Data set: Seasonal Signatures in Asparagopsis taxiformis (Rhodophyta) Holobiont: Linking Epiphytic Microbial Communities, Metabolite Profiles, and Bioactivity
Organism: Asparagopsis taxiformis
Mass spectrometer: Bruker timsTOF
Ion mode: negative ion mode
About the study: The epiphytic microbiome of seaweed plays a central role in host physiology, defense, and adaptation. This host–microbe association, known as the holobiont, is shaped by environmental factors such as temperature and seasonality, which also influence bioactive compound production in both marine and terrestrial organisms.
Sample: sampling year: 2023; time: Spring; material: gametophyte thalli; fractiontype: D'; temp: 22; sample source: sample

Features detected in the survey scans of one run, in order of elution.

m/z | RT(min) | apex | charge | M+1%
696.6164 | 10.80 | 4.3e3 | 1 | 48
501.4155 | 10.80 | 4.2e3 | 1 | 41
515.2827 | 10.80 | 4.0e3 | - | -
647.3074 | 10.80 | 4.0e3 | - | -
250.7542 | 10.80 | 3.8e3 | - | -
737.4708 | 10.80 | 3.5e3 | 1 | 54
479.3063 | 10.80 | 3.4e3 | - | -
721.5002 | 10.80 | 3.4e3 | 1 | 62
299.0455 | 10.80 | 3.3e3 | - | -
841.6056 | 10.80 | 3.3e3 | 1 | 46
731.4389 | 10.80 | 3.2e3 | - | -
791.5450 | 10.80 | 3.2e3 | 1 | 52
864.5232 | 10.80 | 3.2e3 | 1 | 53
655.5088 | 10.80 | 3.0e3 | 1 | 53
521.3928 | 10.83 | 3.6e4 | - | -
578.2697 | 10.83 | 9.8e3 | 1 | 31
815.5902 | 10.83 | 8.6e3 | 1 | 48
172.9108 | 10.83 | 6.2e3 | - | -
719.5519 | 10.83 | 4.7e3 | 2 | 44
850.5071 | 10.83 | 4.7e3 | 1 | 47
397.3331 | 10.83 | 4.5e3 | - | -
713.4347 | 10.83 | 4.3e3 | - | -
221.0676 | 10.83 | 4.2e3 | - | -
252.7524 | 10.83 | 3.9e3 | - | -
804.5022 | 10.83 | 3.5e3 | - | -
484.2093 | 10.86 | 3.3e4 | 1 | 24
641.5744 | 10.86 | 3.1e4 | 1 | 52
638.2889 | 10.86 | 8.0e3 | - | -
701.5426 | 10.86 | 5.3e3 | - | -
336.3282 | 10.89 | 1.3e5 | 1 | 26
617.4836 | 10.89 | 7.7e4 | 1 | 51
785.6710 | 10.89 | 2.9e4 | 1 | 62
396.3490 | 10.89 | 1.3e4 | - | -
547.4230 | 10.89 | 6.6e3 | 1 | 44
232.9254 | 10.89 | 6.3e3 | - | -
172.9584 | 10.89 | 6.1e3 | - | -
963.6271 | 10.89 | 4.7e3 | - | -
382.3334 | 10.89 | 4.6e3 | - | -
977.6424 | 10.89 | 4.4e3 | 1 | 55
467.2332 | 10.89 | 3.8e3 | - | -
654.3038 | 10.92 | 6.5e4 | 1 | 28
663.4892 | 10.92 | 7.4e3 | 1 | 44
761.5796 | 10.92 | 6.5e3 | 1 | 71
359.0159 | 10.92 | 3.8e3 | - | -
840.4790 | 10.92 | 3.7e3 | - | -
692.2654 | 10.92 | 3.4e3 | - | -
484.3068 | 10.95 | 4.1e4 | 1 | 27
462.3599 | 10.95 | 1.0e4 | - | -
476.3878 | 10.95 | 7.4e3 | 1 | 23
239.0784 | 10.97 | 3.3e4 | - | -
522.3937 | 10.97 | 9.4e3 | - | -
320.9990 | 10.97 | 7.5e3 | - | -
380.7149 | 10.97 | 6.9e3 | - | -
172.8435 | 10.97 | 5.2e3 | - | -
403.3257 | 10.97 | 3.4e3 | - | -
520.3942 | 10.99 | 1.1e5 | - | -
449.2954 | 10.99 | 4.5e4 | - | -
619.4848 | 10.99 | 1.6e4 | 1 | 34
715.6107 | 10.99 | 7.4e3 | - | -
161.1007 | 10.99 | 5.2e3 | - | -
351.2039 | 10.99 | 3.5e3 | - | -
305.1982 | 11.02 | 3.9e4 | - | -
831.6766 | 11.02 | 9.1e3 | 1 | 65
681.4947 | 11.02 | 5.8e3 | 1 | 42
419.1522 | 11.02 | 4.8e3 | 1 | 28
710.2665 | 11.02 | 4.0e3 | 1 | 32
284.2628 | 11.02 | 3.7e3 | - | -
485.2723 | 11.02 | 3.3e3 | - | -
671.4681 | 11.02 | 3.3e3 | - | -
635.4904 | 11.02 | 3.3e3 | - | -
465.3385 | 11.02 | 3.3e3 | - | -
695.5106 | 11.02 | 3.0e3 | - | -
705.4754 | 11.05 | 7.6e3 | 1 | 49
719.4903 | 11.05 | 5.6e3 | 1 | 54
452.0185 | 11.05 | 4.7e3 | - | -
328.2866 | 11.05 | 4.3e3 | - | -
525.3115 | 11.05 | 3.7e3 | - | -
141.0173 | 11.05 | 3.5e3 | - | -
443.1424 | 11.05 | 3.0e3 | - | -
678.6047 | 11.05 | 3.0e3 | - | -
687.5799 | 11.08 | 1.3e5 | 1 | 51
648.3131 | 11.08 | 2.4e4 | 1 | 35
773.5433 | 11.08 | 2.4e4 | 1 | 48
787.5588 | 11.08 | 1.9e4 | 1 | 45
668.3194 | 11.08 | 1.9e4 | 1 | 38
365.1650 | 11.08 | 1.5e4 | 1 | 33
662.3285 | 11.08 | 1.5e4 | 1 | 39
821.6475 | 11.08 | 9.3e3 | 1 | 69
763.5149 | 11.08 | 7.3e3 | 1 | 51
682.3358 | 11.08 | 6.9e3 | - | -
240.0795 | 11.08 | 5.5e3 | - | -
493.3915 | 11.08 | 5.5e3 | - | -
678.4525 | 11.08 | 5.2e3 | - | -
509.2623 | 11.08 | 4.6e3 | - | -
759.6187 | 11.08 | 4.2e3 | - | -
357.3203 | 11.08 | 4.1e3 | - | -
241.0752 | 11.08 | 3.9e3 | - | -
479.3755 | 11.08 | 3.9e3 | - | -
727.5386 | 11.08 | 3.7e3 | 1 | 48
121.0297 | 11.08 | 3.3e3 | - | -
